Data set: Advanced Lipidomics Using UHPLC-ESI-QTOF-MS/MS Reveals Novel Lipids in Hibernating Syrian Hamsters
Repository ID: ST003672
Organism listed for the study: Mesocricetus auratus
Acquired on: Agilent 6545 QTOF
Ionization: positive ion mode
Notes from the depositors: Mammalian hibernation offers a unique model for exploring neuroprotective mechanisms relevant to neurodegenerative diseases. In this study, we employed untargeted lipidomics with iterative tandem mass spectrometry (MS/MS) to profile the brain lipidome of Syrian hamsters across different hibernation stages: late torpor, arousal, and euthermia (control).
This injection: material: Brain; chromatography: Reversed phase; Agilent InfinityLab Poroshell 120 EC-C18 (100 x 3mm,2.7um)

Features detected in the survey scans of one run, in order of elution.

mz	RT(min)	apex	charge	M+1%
327.002	16.34	4.6e2	-	-
151.096	16.36	7.1e2	-	-
339.001	16.36	7.0e2	-	-
140.126	16.37	8.3e2	-	-
155.154	16.38	1.8e3	-	-
285.030	16.38	5.2e2	-	-
572.990	16.39	4.7e2	-	-
480.989	16.40	5.7e2	-	-
327.001	16.42	4.9e2	-	-
325.228	16.42	4.8e2	-	-
230.248	16.42	4.6e2	-	-
537.394	16.43	5.6e2	-	-
607.018	16.43	4.8e2	-	-
227.000	16.43	4.5e2	-	-
380.337	16.43	8.3e2	-	-
164.922	16.44	5.7e2	-	-
557.446	16.46	5.2e2	-	-
178.134	16.48	5.0e2	-	-
244.955	16.48	5.1e2	-	-
672.525	16.48	4.6e2	-	-
395.305	16.49	5.6e2	-	-
449.395	16.49	4.8e2	-	-
436.999	16.52	6.4e2	-	-
178.133	16.52	4.7e2	-	-
118.123	16.54	5.2e2	-	-
388.254	16.57	1.2e3	-	-
401.347	16.59	4.7e2	-	-
143.126	16.60	4.9e2	-	-
405.368	16.61	5.6e2	-	-
128.125	16.61	6.5e2	-	-
213.045	16.61	5.8e2	-	-
615.486	16.61	4.6e2	-	-
158.154	16.61	4.5e2	-	-
285.334	16.66	5.0e2	-	-
100.076	16.66	5.2e2	-	-
151.096	16.67	5.8e2	-	-
239.022	16.72	6.0e2	-	-
285.030	16.75	4.9e2	-	-
401.348	16.75	4.6e2	-	-
198.993	16.76	5.7e2	-	-
